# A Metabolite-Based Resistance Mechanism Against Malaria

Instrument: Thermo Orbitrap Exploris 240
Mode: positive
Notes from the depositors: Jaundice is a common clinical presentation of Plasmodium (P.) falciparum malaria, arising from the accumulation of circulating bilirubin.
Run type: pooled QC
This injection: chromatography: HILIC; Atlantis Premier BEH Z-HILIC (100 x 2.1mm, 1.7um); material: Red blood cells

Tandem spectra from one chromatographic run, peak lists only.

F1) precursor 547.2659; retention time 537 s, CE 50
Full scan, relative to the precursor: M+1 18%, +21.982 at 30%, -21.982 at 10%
Intense, >30% at m/z 74.193,136.049,221.732,228.233,237.315,314.196.

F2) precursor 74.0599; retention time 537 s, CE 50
Intense, >30% at m/z 46.065.
Faint, <10% at m/z 74.060.

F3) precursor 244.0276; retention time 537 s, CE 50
Intense, >30% at m/z 89.117,100.142,125.397,154.775.

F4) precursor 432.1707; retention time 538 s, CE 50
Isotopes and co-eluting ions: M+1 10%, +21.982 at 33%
Intense, >30% at m/z 51.854,54.164,59.351,71.812,85.329,186.874,345.573,413.644.

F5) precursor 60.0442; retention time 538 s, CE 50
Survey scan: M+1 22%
Intense, >30% at m/z 43.018,60.044.
Faint, <10% at m/z 41.153.

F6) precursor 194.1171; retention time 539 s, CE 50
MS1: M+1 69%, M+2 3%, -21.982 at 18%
Intense, >30% at m/z 135.044,194.117.
Moderate, 10-30% at m/z 58.065,107.049.
Faint, <10% at m/z 70.937.

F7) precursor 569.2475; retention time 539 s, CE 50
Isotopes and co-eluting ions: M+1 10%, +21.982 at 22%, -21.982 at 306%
Intense, >30% at m/z 176.041,181.201,429.982,487.021,505.148,515.229.

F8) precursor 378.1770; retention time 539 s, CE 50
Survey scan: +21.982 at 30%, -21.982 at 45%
Intense, >30% at m/z 108.756,144.993,156.784,247.108.
Moderate, 10-30% at m/z 91.243,275.570,315.633.

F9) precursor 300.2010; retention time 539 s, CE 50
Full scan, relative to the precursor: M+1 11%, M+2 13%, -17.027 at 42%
Intense, >30% at m/z 97.907,151.335,244.845.

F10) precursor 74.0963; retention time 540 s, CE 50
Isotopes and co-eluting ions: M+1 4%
Intense, >30% at m/z 74.096.
Moderate, 10-30% at m/z 46.065.

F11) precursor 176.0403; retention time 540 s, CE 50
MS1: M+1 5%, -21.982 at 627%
Intense, >30% at m/z 86.993,134.019,176.041.
Moderate, 10-30% at m/z 43.447,48.560,49.387,54.394,65.619,104.630,123.592.

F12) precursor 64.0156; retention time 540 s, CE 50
Intense, >30% at m/z 49.566,51.296,52.351.

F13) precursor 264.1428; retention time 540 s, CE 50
Intense, >30% at m/z 110.018,132.077,133.081,149.043.

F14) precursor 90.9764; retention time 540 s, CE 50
Intense, >30% at m/z 43.089,45.053,49.629,50.001,58.696,62.861,64.112,65.446,79.847,80.416,81.536.

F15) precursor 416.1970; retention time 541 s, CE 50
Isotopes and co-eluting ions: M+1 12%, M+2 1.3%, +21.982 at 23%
Intense, >30% at m/z 136.048,154.059.
Moderate, 10-30% at m/z 62.887,91.981,341.105.

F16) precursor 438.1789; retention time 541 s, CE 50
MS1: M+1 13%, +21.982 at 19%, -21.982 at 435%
Intense, >30% at m/z 134.019,176.041.
Faint, <10% at m/z 52.515,65.373,87.341,108.813.

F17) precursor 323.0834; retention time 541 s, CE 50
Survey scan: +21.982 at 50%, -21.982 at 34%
Intense, >30% at m/z 79.102,79.173,192.016.

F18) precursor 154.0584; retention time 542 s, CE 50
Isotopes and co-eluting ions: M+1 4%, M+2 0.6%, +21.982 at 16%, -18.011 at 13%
Intense, >30% at m/z 136.048.
Faint, <10% at m/z 154.058.

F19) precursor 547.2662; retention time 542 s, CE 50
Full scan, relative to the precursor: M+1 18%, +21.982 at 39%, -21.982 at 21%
Intense, >30% at m/z 68.485,75.985,77.272,101.722,129.438,141.564,149.558,154.059,158.684,341.476.

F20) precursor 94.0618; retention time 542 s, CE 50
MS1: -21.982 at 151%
Intense, >30% at m/z 47.053.
Moderate, 10-30% at m/z 94.065.
Faint, <10% at m/z 52.972,62.265,77.339,87.530.

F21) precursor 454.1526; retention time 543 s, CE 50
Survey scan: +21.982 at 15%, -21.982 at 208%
Intense, >30% at m/z 55.358,64.877,68.095,88.723,126.551,149.889,218.034.

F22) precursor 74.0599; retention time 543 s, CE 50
Intense, >30% at m/z 46.065.
Faint, <10% at m/z 74.060.

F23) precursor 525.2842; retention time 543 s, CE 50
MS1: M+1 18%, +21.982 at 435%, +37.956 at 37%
Intense, >30% at m/z 94.404,132.077,235.549.

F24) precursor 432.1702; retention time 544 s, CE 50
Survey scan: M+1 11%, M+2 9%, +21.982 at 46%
Intense, >30% at m/z 55.096,66.202,92.592,228.418,229.369.

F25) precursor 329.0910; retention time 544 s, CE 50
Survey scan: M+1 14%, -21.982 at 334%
Intense, >30% at m/z 134.019,176.040.
Moderate, 10-30% at m/z 130.998,224.801,290.012.

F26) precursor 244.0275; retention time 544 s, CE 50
Intense, >30% at m/z 55.691,79.277,117.940,182.645.

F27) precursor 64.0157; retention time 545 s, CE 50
Intense, >30% at m/z 57.482.

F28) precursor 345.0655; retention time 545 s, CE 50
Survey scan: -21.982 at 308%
Intense, >30% at m/z 52.208,59.278,59.386,75.176,78.455,129.188,192.015,198.304,257.763,310.013.

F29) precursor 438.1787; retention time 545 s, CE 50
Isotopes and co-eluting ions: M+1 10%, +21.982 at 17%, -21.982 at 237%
Intense, >30% at m/z 176.040.
Moderate, 10-30% at m/z 53.493,54.899,84.357,134.019,162.685.

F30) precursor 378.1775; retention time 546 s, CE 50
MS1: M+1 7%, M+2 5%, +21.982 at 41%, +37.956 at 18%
Intense, >30% at m/z 82.850,144.994,247.108,337.379.

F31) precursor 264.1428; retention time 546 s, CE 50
Intense, >30% at m/z 78.949,90.055,132.077,133.080.

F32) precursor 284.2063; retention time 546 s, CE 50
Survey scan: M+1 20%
Intense, >30% at m/z 161.485,165.563,172.656,195.780.

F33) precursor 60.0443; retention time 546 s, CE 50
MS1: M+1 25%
Intense, >30% at m/z 43.018,60.044.
Faint, <10% at m/z 42.034,46.979,54.484.

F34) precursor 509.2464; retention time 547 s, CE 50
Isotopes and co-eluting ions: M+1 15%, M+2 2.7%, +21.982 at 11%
Intense, >30% at m/z 153.105,198.840,221.839,247.110.

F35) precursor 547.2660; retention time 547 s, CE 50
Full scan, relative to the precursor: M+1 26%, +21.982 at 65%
Intense, >30% at m/z 64.014,64.426,83.864,115.200,124.274,136.339.

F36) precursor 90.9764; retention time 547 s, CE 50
Intense, >30% at m/z 45.053,67.330.

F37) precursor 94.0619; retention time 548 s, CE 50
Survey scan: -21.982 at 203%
Intense, >30% at m/z 47.053.
Moderate, 10-30% at m/z 54.656,65.868,66.905,94.065.

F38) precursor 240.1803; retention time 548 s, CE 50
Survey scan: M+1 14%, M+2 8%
Intense, >30% at m/z 52.029,170.035,205.323.

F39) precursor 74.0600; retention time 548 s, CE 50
Intense, >30% at m/z 46.065.
Faint, <10% at m/z 74.060.

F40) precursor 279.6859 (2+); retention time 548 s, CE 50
Intense, >30% at m/z 67.620,109.368,120.081,206.153,279.688,289.165,306.216.
Moderate, 10-30% at m/z 260.776.

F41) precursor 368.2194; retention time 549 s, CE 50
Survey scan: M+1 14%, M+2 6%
Intense, >30% at m/z 55.920,79.405,81.928,85.106,94.227,98.149.

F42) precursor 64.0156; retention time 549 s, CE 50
Intense, >30% at m/z 53.982.

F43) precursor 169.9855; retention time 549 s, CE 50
Intense, >30% at m/z 57.474,69.187,81.762,126.295.

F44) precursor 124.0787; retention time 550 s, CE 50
Intense, >30% at m/z 59.059,77.070.
Moderate, 10-30% at m/z 106.068,124.077.

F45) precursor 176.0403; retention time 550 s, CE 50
Intense, >30% at m/z 42.529,43.582,67.588,84.590,116.505,117.055,125.639,135.350.

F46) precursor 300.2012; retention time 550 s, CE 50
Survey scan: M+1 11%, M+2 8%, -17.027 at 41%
Intense, >30% at m/z 53.536,69.315.

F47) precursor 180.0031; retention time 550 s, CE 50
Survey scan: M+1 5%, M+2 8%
Intense, >30% at m/z 42.658,47.276,60.631,71.880,72.259,74.735,95.802,98.366,166.595.

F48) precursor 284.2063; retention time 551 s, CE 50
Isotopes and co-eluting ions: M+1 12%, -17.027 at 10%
Intense, >30% at m/z 65.009,67.898,182.564,201.774,209.366.

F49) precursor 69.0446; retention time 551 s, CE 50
Intense, >30% at m/z 69.045.
Moderate, 10-30% at m/z 47.419.

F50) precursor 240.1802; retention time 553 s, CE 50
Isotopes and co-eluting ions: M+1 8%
Intense, >30% at m/z 51.934,56.048,193.990,233.830.

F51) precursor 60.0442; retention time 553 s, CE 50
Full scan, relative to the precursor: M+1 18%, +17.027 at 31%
Intense, >30% at m/z 43.018,60.044.
Faint, <10% at m/z 42.034,45.219.

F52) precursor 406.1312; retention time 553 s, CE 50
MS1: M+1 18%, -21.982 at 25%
Intense, >30% at m/z 83.003,91.516,128.211,131.739,279.739,325.502,406.131.

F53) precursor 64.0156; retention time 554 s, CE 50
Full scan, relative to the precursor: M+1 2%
Intense, >30% at m/z 60.349,61.964.

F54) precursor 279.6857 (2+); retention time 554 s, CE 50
Intense, >30% at m/z 84.081,206.151,279.686.
Moderate, 10-30% at m/z 70.065,75.351,79.972,89.969,100.822,154.928,183.150,271.016,283.399,306.217,352.163.

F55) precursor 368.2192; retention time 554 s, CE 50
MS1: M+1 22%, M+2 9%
Intense, >30% at m/z 58.046,186.236,196.103,336.958.

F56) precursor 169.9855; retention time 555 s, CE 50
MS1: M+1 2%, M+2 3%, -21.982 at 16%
Intense, >30% at m/z 44.591,135.508,143.072,147.067,169.985.

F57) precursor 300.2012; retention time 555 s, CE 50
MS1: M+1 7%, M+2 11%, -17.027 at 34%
Intense, >30% at m/z 50.410,58.163,58.842,93.778,147.551,169.453,177.639,236.482.

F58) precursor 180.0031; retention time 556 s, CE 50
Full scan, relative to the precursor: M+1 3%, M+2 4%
Intense, >30% at m/z 44.655,62.652,96.468,114.172,132.861,134.991.

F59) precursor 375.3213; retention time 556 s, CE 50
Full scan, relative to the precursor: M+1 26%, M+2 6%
Intense, >30% at m/z 69.881,94.982,148.009,263.060.

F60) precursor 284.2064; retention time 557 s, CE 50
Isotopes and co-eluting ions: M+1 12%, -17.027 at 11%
Intense, >30% at m/z 51.456,65.785,67.115,130.378,258.606.

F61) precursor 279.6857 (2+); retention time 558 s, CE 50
Intense, >30% at m/z 206.152,279.686.
Moderate, 10-30% at m/z 70.065,84.081,120.081,183.149,306.218.
Faint, <10% at m/z 63.731,63.917,64.909,75.371,103.767,114.902,195.151,239.895,240.171,317.430,383.434.

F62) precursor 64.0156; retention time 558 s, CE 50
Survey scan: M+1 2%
Intense, >30% at m/z 43.078,43.306,43.687,43.689,44.030,44.600,45.216,46.823,47.437,49.771,51.729,55.917,56.232,57.374,58.081,59.081,60.859,61.578.

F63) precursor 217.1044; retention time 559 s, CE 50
Intense, >30% at m/z 70.065.
Moderate, 10-30% at m/z 90.094,91.881,217.103.
